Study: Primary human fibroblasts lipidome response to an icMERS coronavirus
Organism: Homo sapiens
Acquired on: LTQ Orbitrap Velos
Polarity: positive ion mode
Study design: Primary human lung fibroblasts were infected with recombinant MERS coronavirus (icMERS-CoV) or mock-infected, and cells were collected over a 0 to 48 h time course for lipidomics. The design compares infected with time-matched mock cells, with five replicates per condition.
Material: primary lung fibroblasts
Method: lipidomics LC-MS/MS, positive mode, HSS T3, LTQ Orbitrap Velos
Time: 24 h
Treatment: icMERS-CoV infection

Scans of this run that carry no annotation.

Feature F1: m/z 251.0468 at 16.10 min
233.230 → 999
223.181 → 27
219.155 → 56
209.137 → 90
193.128 → 234
191.066 → 225
187.115 → 42
183.205 → 27
177.177 → 66
175.060 → 172
169.120 → 50
167.127 → 98
163.207 → 54
149.045 → 125
145.075 → 92
139.151 → 95
137.147 → 55
135.046 → 64
123.834 → 37
123.105 → 157
120.002 → 58
117.061 → 79
109.081 → 130

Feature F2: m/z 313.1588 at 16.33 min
295.130 → 999
285.326 → 30
284.342 → 116
253.109 → 26
235.061 → 399
217.053 → 876
149.005 → 62
90.974 → 215

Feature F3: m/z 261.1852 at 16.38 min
243.884 → 72
243.284 → 999
230.958 → 40
225.151 → 40
218.224 → 40
205.179 → 227
203.164 → 99
201.063 → 38
191.175 → 243
189.201 → 199
187.206 → 148
182.798 → 116
178.944 → 44
177.933 → 68
177.218 → 354
173.013 → 51
170.207 → 22
163.115 → 143
149.108 → 215
138.971 → 107
131.156 → 36
111.023 → 54
109.011 → 74
107.090 → 382
81.981 → 40
69.080 → 40

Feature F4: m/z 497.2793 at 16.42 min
488.409 → 92
487.550 → 74
480.397 → 929
479.342 → 999
462.035 → 143
452.452 → 141
451.535 → 69
444.362 → 77
442.324 → 238
441.211 → 754
439.032 → 177
437.345 → 406
423.385 → 82
413.081 → 72
409.429 → 62
395.293 → 111
383.400 → 69
380.851 → 82
349.266 → 82
345.392 → 76
335.402 → 111
311.249 → 128
284.938 → 119
283.356 → 124
253.242 → 64
190.149 → 74
181.186 → 65
123.148 → 63

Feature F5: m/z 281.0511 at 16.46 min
264.248 → 37
263.214 → 999
245.219 → 218
235.269 → 129
223.270 → 36
221.223 → 39
211.142 → 24
169.172 → 53
167.211 → 25
165.197 → 21
155.170 → 73
149.169 → 31
123.107 → 29
121.096 → 23
83.059 → 26

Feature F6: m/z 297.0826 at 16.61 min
281.052 → 999
279.202 → 532
261.232 → 77
255.215 → 23
251.197 → 24
219.097 → 483
205.084 → 42
195.125 → 23
193.147 → 34
181.141 → 37
179.199 → 21
140.983 → 22
137.091 → 24
123.118 → 28
119.094 → 33

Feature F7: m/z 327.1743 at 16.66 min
309.217 → 423
299.325 → 27
285.335 → 25
284.341 → 32
271.223 → 28
267.201 → 97
250.990 → 286
249.175 → 90
231.247 → 37
225.173 → 71
223.099 → 35
221.254 → 31
214.181 → 102
207.123 → 885
205.167 → 107
191.183 → 31
183.194 → 32
175.021 → 50
169.100 → 999
151.155 → 29
133.123 → 31
123.076 → 23
105.086 → 34

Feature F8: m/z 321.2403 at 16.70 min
304.250 → 62
302.741 → 106
293.259 → 60
291.346 → 46
279.170 → 115
274.140 → 52
265.172 → 167
263.315 → 110
262.129 → 54
261.169 → 43
250.232 → 45
245.246 → 123
243.155 → 174
237.277 → 123
231.237 → 55
229.161 → 58
219.152 → 69
209.168 → 999
207.266 → 99
191.193 → 67
189.204 → 78
179.140 → 100
175.228 → 69
151.167 → 172
149.039 → 64
141.066 → 56
123.089 → 130
121.064 → 43

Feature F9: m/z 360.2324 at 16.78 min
344.149 → 92
343.242 → 999
342.277 → 669
332.344 → 170
330.254 → 114
328.227 → 159
324.379 → 106
317.898 → 60
315.223 → 692
312.353 → 84
307.261 → 61
302.293 → 83
301.014 → 234
297.248 → 65
286.223 → 47
282.204 → 40
275.056 → 44
258.195 → 60
248.083 → 88
245.267 → 75
244.102 → 123
241.054 → 73
234.072 → 44
231.104 → 93
200.048 → 69
191.178 → 65
166.012 → 94
130.068 → 59

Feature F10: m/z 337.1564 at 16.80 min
320.309 → 55
319.224 → 999
307.376 → 60
301.354 → 59
291.313 → 73
283.254 → 46
281.266 → 74
279.155 → 45
263.268 → 59
261.235 → 51
252.959 → 49
249.199 → 25
239.132 → 48
235.117 → 37
233.143 → 45
227.286 → 23
224.886 → 23
223.039 → 26
221.164 → 85
219.167 → 21
195.961 → 22
193.072 → 43
179.132 → 70
152.957 → 26
151.177 → 48
141.041 → 25
109.019 → 31
98.995 → 23

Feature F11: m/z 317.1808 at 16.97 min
300.077 → 41
299.176 → 293
289.307 → 68
282.315 → 21
275.235 → 23
271.213 → 45
261.173 → 36
255.296 → 40
233.159 → 61
205.247 → 24
197.180 → 20
196.210 → 57
195.138 → 170
194.137 → 154
193.200 → 59
123.077 → 38
121.022 → 24
118.992 → 290
118.013 → 999
117.006 → 795
107.090 → 21
106.038 → 47

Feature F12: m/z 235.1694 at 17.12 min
221.935 → 34
217.151 → 795
207.217 → 259
205.143 → 60
203.163 → 26
200.997 → 34
199.186 → 80
193.218 → 236
191.126 → 62
179.152 → 219
175.062 → 238
165.106 → 530
162.181 → 30
161.117 → 137
151.054 → 323
148.927 → 73
143.065 → 28
136.998 → 80
135.155 → 179
133.072 → 75
132.081 → 66
131.022 → 110
128.951 → 64
123.148 → 115
118.118 → 999
113.098 → 51
111.077 → 223
109.048 → 23

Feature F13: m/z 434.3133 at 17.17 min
426.390 → 78
417.333 → 671
416.415 → 999
392.333 → 159
389.426 → 100
378.259 → 95
377.296 → 142
376.299 → 301
375.260 → 304
371.322 → 103
369.444 → 84
353.334 → 225
349.049 → 106
329.122 → 156
325.001 → 169
323.997 → 120
323.008 → 382
321.096 → 293
294.270 → 89
287.214 → 100
275.107 → 139
261.932 → 108
252.165 → 115
244.199 → 79
212.893 → 103
195.188 → 134
176.108 → 82
113.121 → 83

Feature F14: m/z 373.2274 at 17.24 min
355.207 → 710
341.210 → 952
284.263 → 908
266.732 → 837
254.249 → 999
242.792 → 645
233.154 → 716
176.980 → 663
168.120 → 746
109.943 → 707
101.023 → 823

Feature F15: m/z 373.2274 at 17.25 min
357.086 → 167
356.166 → 231
355.287 → 999
331.289 → 62
329.260 → 55
327.223 → 68
317.192 → 249
313.211 → 195
303.205 → 48
299.114 → 46
292.830 → 50
289.254 → 107
287.852 → 53
285.239 → 50
284.248 → 49
283.297 → 85
261.062 → 72
255.205 → 65
253.189 → 81
251.257 → 63
249.132 → 55
247.292 → 89
215.192 → 45
206.252 → 50
193.108 → 55
191.164 → 79
148.164 → 46
121.034 → 51

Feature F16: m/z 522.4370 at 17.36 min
506.001 → 22
505.389 → 999
504.170 → 29
433.415 → 46
361.423 → 54
289.327 → 172
217.135 → 42
145.038 → 139

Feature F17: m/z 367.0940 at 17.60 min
350.248 → 113
349.249 → 999
348.328 → 91
340.137 → 277
337.092 → 38
335.362 → 65
332.395 → 40
331.295 → 92
325.369 → 92
323.966 → 50
323.301 → 48
321.275 → 57
311.246 → 247
309.047 → 719
307.132 → 173
297.141 → 41
293.321 → 40
285.316 → 51
282.209 → 38
247.250 → 58
246.080 → 37
245.244 → 67
237.076 → 42
229.180 → 38
227.109 → 51
191.100 → 42
138.109 → 121
122.997 → 52

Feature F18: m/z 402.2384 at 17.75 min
392.935 → 197
385.267 → 541
384.461 → 999
383.687 → 367
381.104 → 78
374.385 → 103
367.356 → 119
366.403 → 59
362.801 → 73
360.172 → 78
357.360 → 173
351.107 → 58
347.127 → 94
346.241 → 72
344.196 → 155
342.162 → 79
339.228 → 205
325.187 → 76
318.264 → 866
317.309 → 68
303.146 → 121
301.773 → 72
283.198 → 701
264.223 → 58
246.110 → 108
236.244 → 76
160.025 → 59
149.012 → 74

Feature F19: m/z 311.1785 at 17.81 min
294.101 → 39
293.238 → 328
275.282 → 240
267.211 → 35
253.126 → 32
251.087 → 57
233.086 → 999
219.047 → 66
207.049 → 91
205.044 → 230
195.127 → 49
193.166 → 76
191.186 → 58
181.033 → 124
179.126 → 48
177.185 → 34
167.109 → 131
165.085 → 95
160.997 → 65
155.075 → 33
151.122 → 150
137.060 → 45
134.922 → 233
125.053 → 32
123.052 → 65
109.018 → 78
105.080 → 190
95.113 → 50

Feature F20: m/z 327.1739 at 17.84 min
310.276 → 76
309.267 → 999
291.114 → 52
284.993 → 149
266.979 → 189
250.993 → 951
249.096 → 645
233.128 → 373
231.137 → 115
223.007 → 249
221.114 → 383
217.190 → 60
209.079 → 497
207.143 → 141
204.821 → 89
183.976 → 216
182.972 → 663
180.994 → 81
177.123 → 87
174.961 → 146
167.085 → 54
143.038 → 80
133.000 → 87
131.037 → 80
120.971 → 161
117.012 → 234
105.082 → 285
91.045 → 145

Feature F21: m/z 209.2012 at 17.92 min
192.023 → 123
191.130 → 999
181.194 → 86
167.949 → 181
167.074 → 71
163.050 → 54
153.057 → 84
151.200 → 48
149.048 → 346
147.175 → 47
138.998 → 74
135.156 → 66
133.087 → 38
125.075 → 44
113.033 → 39
111.053 → 65
109.116 → 23
107.108 → 29
96.949 → 24
83.043 → 25
81.040 → 43

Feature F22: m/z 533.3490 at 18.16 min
525.130 → 999
522.338 → 261
516.262 → 705
515.455 → 909
514.655 → 138
508.970 → 118
498.484 → 161
489.382 → 237
488.587 → 227
487.546 → 182
480.795 → 262
477.323 → 134
475.347 → 419
473.254 → 320
470.120 → 113
457.478 → 336
448.294 → 167
445.306 → 277
429.405 → 118
422.968 → 238
413.181 → 112
403.288 → 189
363.345 → 131
362.304 → 119
325.095 → 169
300.275 → 106
273.870 → 114
171.060 → 110

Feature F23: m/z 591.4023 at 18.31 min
583.698 → 22
582.756 → 31
581.030 → 24
574.528 → 127
573.485 → 104
533.397 → 999
532.393 → 61
531.269 → 25
517.436 → 25
504.567 → 31
479.405 → 37
351.249 → 23

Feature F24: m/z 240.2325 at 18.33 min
222.210 → 999
215.080 → 71
212.166 → 175
204.227 → 311
200.987 → 59
200.143 → 140
199.005 → 338
198.083 → 81
195.143 → 768
181.908 → 84
181.224 → 466
179.971 → 674
179.173 → 158
178.231 → 59
168.155 → 77
166.115 → 119
160.984 → 64
155.124 → 123
153.103 → 200
152.179 → 53
151.179 → 119
142.113 → 67
138.089 → 126
133.059 → 125
125.111 → 115
120.116 → 54
100.084 → 191
83.066 → 53

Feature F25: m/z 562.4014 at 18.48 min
545.563 → 999
544.588 → 547
538.242 → 67
526.581 → 156
518.239 → 70
517.455 → 153
512.439 → 90
507.321 → 88
504.565 → 67
502.476 → 160
501.734 → 126
499.062 → 172
475.298 → 123
450.443 → 70
436.368 → 73
433.419 → 90
425.364 → 58
392.274 → 71
381.448 → 62
379.401 → 60
363.343 → 71
355.335 → 71
323.339 → 64
290.281 → 69
248.945 → 145
245.232 → 66
239.247 → 138
226.857 → 85

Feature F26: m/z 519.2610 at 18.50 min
510.984 → 44
502.483 → 156
501.334 → 329
474.296 → 104
461.553 → 80
460.344 → 999
459.413 → 289
443.446 → 54
420.955 → 36
406.372 → 57
304.199 → 39
137.113 → 36

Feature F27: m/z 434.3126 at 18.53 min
426.003 → 106
417.420 → 978
416.378 → 999
399.324 → 181
398.339 → 162
393.414 → 106
392.450 → 121
389.327 → 480
388.429 → 98
380.445 → 138
377.296 → 117
376.323 → 278
373.984 → 320
371.282 → 137
334.830 → 141
324.935 → 392
323.897 → 173
323.070 → 461
318.165 → 92
314.368 → 84
308.193 → 250
298.268 → 104
295.199 → 94
278.144 → 87
245.032 → 94
153.128 → 94
148.995 → 109
85.045 → 213

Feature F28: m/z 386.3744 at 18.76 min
328.321 → 999
283.263 → 576
264.808 → 143
216.881 → 145
209.909 → 121
207.026 → 139
206.858 → 142
166.139 → 135
128.954 → 313
121.992 → 142

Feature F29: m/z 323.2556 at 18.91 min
315.868 → 31
306.222 → 76
305.314 → 999
287.318 → 144
282.285 → 57
281.309 → 34
280.068 → 35
277.260 → 85
268.186 → 269
267.068 → 56
264.050 → 33
263.279 → 129
251.201 → 69
249.242 → 39
245.295 → 77
235.175 → 34
231.263 → 44
211.136 → 80
207.244 → 50
179.138 → 39
171.214 → 39
167.171 → 53
155.101 → 35
151.089 → 65
149.077 → 33
123.107 → 67
109.135 → 51
97.092 → 109

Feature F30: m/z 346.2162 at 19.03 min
329.303 → 64
328.302 → 334
314.700 → 40
314.012 → 39
311.250 → 959
310.107 → 34
309.200 → 27
294.201 → 20
290.200 → 23
288.256 → 48
283.217 → 28
262.237 → 67
258.226 → 53
244.107 → 65
243.101 → 47
242.123 → 29
236.030 → 33
233.100 → 95
228.208 → 26
223.199 → 27
216.187 → 27
207.064 → 999
203.110 → 27
187.205 → 32
181.145 → 67

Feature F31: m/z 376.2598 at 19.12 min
367.225 → 163
360.350 → 59
359.332 → 193
358.407 → 999
354.781 → 61
341.249 → 77
334.346 → 258
332.941 → 145
330.384 → 73
319.265 → 65
316.394 → 198
313.015 → 61
299.254 → 66
294.183 → 54
293.233 → 102
289.273 → 65
271.303 → 116
264.310 → 114
255.134 → 83
254.061 → 47
250.177 → 61
248.195 → 53
232.074 → 85
225.875 → 54
223.043 → 60
208.238 → 40
207.237 → 56
85.097 → 43

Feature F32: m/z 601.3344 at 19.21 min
592.519 → 41
590.356 → 49
584.636 → 999
583.557 → 297
582.780 → 88
569.597 → 67
555.249 → 72
550.160 → 45
544.483 → 49
543.359 → 149
542.395 → 52
541.305 → 115
538.219 → 77
519.321 → 172
516.294 → 33
507.619 → 58
503.415 → 91
495.338 → 68
491.382 → 33
488.522 → 154
487.743 → 108
465.368 → 47
456.262 → 64
416.340 → 56
415.393 → 69
401.270 → 33
297.119 → 58
205.139 → 33

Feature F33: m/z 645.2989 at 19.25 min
645.292 → 192
465.235 → 999
409.001 → 38
286.990 → 508
216.052 → 45
152.830 → 34
133.085 → 45
131.148 → 50
121.119 → 40

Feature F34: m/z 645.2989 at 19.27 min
628.499 → 253
627.535 → 184
610.368 → 49
603.372 → 24
585.461 → 29
583.697 → 21
582.689 → 35
581.371 → 20
560.963 → 27
547.711 → 20
545.413 → 20
543.402 → 48
542.364 → 69
533.643 → 36
528.954 → 50
526.475 → 27
514.212 → 33
499.739 → 22
468.500 → 27
465.320 → 999
461.453 → 29
395.036 → 25
383.361 → 21
287.135 → 95

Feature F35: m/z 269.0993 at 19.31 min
252.127 → 58
251.175 → 999
237.776 → 59
237.165 → 68
227.103 → 79
215.209 → 24
213.271 → 38
209.256 → 114
208.192 → 20
207.246 → 48
205.259 → 44
191.122 → 30
185.122 → 22
181.184 → 38
173.132 → 27
171.163 → 64
169.080 → 30
163.185 → 116
151.125 → 20
143.170 → 64
133.117 → 22
125.077 → 27
123.151 → 72
109.059 → 36

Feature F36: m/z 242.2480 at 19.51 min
226.099 → 83
225.184 → 637
224.209 → 999
211.159 → 121
207.212 → 62
206.187 → 176
203.185 → 109
198.111 → 61
197.054 → 100
186.172 → 79
184.032 → 120
183.049 → 173
182.041 → 562
139.024 → 60
108.972 → 133
94.913 → 230
74.082 → 49

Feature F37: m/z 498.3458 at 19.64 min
481.437 → 142
480.423 → 999
478.450 → 32
438.429 → 28
437.296 → 170
186.048 → 41
185.085 → 79
184.055 → 121

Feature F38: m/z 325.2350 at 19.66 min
325.235 → 999
307.263 → 14
307.149 → 9
268.169 → 11
265.989 → 11
229.100 → 5
221.117 → 9
221.096 → 10
220.112 → 17
220.087 → 9
219.117 → 8
171.149 → 10
123.117 → 5
114.092 → 6
105.070 → 8
105.034 → 8

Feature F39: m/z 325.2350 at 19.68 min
308.277 → 73
307.216 → 999
298.313 → 395
289.302 → 123
281.155 → 114
280.001 → 54
279.052 → 93
269.240 → 49
268.232 → 75
267.241 → 83
266.335 → 37
265.185 → 72
254.001 → 40
253.260 → 80
223.161 → 55
220.142 → 35
209.127 → 40
205.091 → 87
195.110 → 38
181.000 → 71
171.048 → 127
165.070 → 54
149.056 → 35
139.127 → 53
123.059 → 76
114.114 → 53
113.137 → 36
111.074 → 45

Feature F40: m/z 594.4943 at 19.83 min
585.876 → 56
577.630 → 999
576.764 → 365
575.615 → 38
553.351 → 35
536.357 → 203
535.391 → 279
534.469 → 231
532.944 → 43
521.372 → 33
520.501 → 78
519.382 → 40
518.380 → 62
510.524 → 72
509.189 → 54
504.581 → 35
492.385 → 56
491.263 → 37
476.548 → 75
449.142 → 65
433.388 → 78
409.468 → 39
361.341 → 80
289.238 → 202
240.042 → 35
217.007 → 47
184.061 → 571
145.139 → 147

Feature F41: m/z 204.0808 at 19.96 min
204.081 → 999
177.070 → 11
143.162 → 5

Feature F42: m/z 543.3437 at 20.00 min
534.939 → 402
532.055 → 291
529.489 → 48
528.696 → 104
526.449 → 506
525.543 → 434
524.715 → 62
521.121 → 75
519.905 → 105
512.958 → 46
508.431 → 369
507.434 → 111
499.875 → 100
496.373 → 139
489.519 → 65
487.473 → 64
485.375 → 999
480.652 → 71
469.492 → 41
458.307 → 79
443.440 → 51
437.439 → 65
413.270 → 70
410.396 → 89
396.379 → 39
372.399 → 62
348.676 → 69
251.729 → 47

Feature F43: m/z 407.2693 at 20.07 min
404.176 → 298
373.097 → 433
322.177 → 346
173.158 → 307
161.082 → 290
159.943 → 294
133.086 → 999
116.979 → 303
109.101 → 490

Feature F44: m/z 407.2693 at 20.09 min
390.402 → 119
389.427 → 999
375.374 → 37
372.338 → 80
363.063 → 146
361.294 → 63
353.391 → 38
351.350 → 76
350.672 → 76
349.306 → 170
348.309 → 50
347.386 → 407
335.310 → 52
323.236 → 39
320.336 → 51
301.299 → 185
281.299 → 76
264.030 → 36
263.234 → 63
257.195 → 100
239.156 → 336
217.104 → 39
177.059 → 85
165.158 → 43
151.197 → 51
149.080 → 78
133.127 → 53
109.089 → 39

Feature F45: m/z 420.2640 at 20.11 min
411.320 → 113
403.339 → 468
402.286 → 999
392.351 → 44
388.310 → 77
385.222 → 58
384.425 → 126
378.128 → 69
376.243 → 64
375.271 → 214
374.361 → 182
369.445 → 44
364.366 → 105
362.331 → 76
361.292 → 204
360.352 → 142
343.353 → 59
335.012 → 64
331.335 → 61
318.355 → 58
313.194 → 70
271.340 → 49
269.262 → 58
249.071 → 61
241.088 → 73
222.234 → 47
213.197 → 52
123.025 → 64

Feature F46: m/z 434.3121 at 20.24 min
376.258 → 295
306.201 → 277
297.152 → 234
210.950 → 355
161.157 → 162
140.163 → 195
128.954 → 254
98.984 → 999

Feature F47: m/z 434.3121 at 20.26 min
425.973 → 219
425.287 → 123
418.161 → 97
417.420 → 999
416.398 → 865
392.469 → 107
389.311 → 387
378.238 → 235
377.292 → 100
375.249 → 173
374.449 → 151
372.446 → 103
371.312 → 102
353.294 → 142
348.969 → 138
329.740 → 116
327.195 → 142
324.977 → 196
324.256 → 99
323.034 → 640
321.078 → 167
316.214 → 138
309.349 → 117
303.306 → 144
276.241 → 113
219.226 → 177
204.080 → 128
203.191 → 109

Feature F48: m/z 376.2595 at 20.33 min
359.262 → 438
358.258 → 999
345.373 → 204
344.341 → 52
341.346 → 57
340.123 → 207
334.324 → 167
333.052 → 132
332.129 → 114
331.349 → 148
320.272 → 48
316.883 → 57
316.207 → 73
305.280 → 78
302.326 → 89
297.355 → 49
293.259 → 270
292.310 → 121
290.342 → 127
248.225 → 58
246.173 → 75
238.179 → 62
236.193 → 106
233.160 → 79
189.167 → 59
123.120 → 93
113.121 → 68
95.126 → 154

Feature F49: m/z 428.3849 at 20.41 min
419.907 → 112
411.308 → 478
410.382 → 601
386.085 → 66
384.235 → 103
383.288 → 999
382.375 → 129
371.097 → 248
369.082 → 76
368.261 → 255
365.332 → 256
359.172 → 123
344.096 → 68
343.278 → 96
341.036 → 831
323.155 → 77
318.949 → 748
317.258 → 90
316.347 → 67
311.321 → 108
309.280 → 384
307.237 → 89
298.280 → 85
270.209 → 266
269.243 → 226
210.020 → 72
209.115 → 82
147.039 → 75

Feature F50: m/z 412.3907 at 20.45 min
395.408 → 999
394.308 → 517
380.250 → 55
370.347 → 111
369.449 → 39
368.061 → 77
367.360 → 333
363.337 → 54
362.331 → 39
356.420 → 57
354.399 → 54
353.407 → 158
352.218 → 350
349.383 → 315
333.341 → 48
327.056 → 45
310.359 → 45
309.348 → 66
301.203 → 71
286.286 → 67
283.255 → 50
265.080 → 68
241.223 → 44
196.039 → 40
184.775 → 51
178.987 → 52
175.016 → 40
167.075 → 50

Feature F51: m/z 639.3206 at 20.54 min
621.473 → 67
611.370 → 999
583.313 → 151
555.215 → 22
433.214 → 42
369.177 → 106
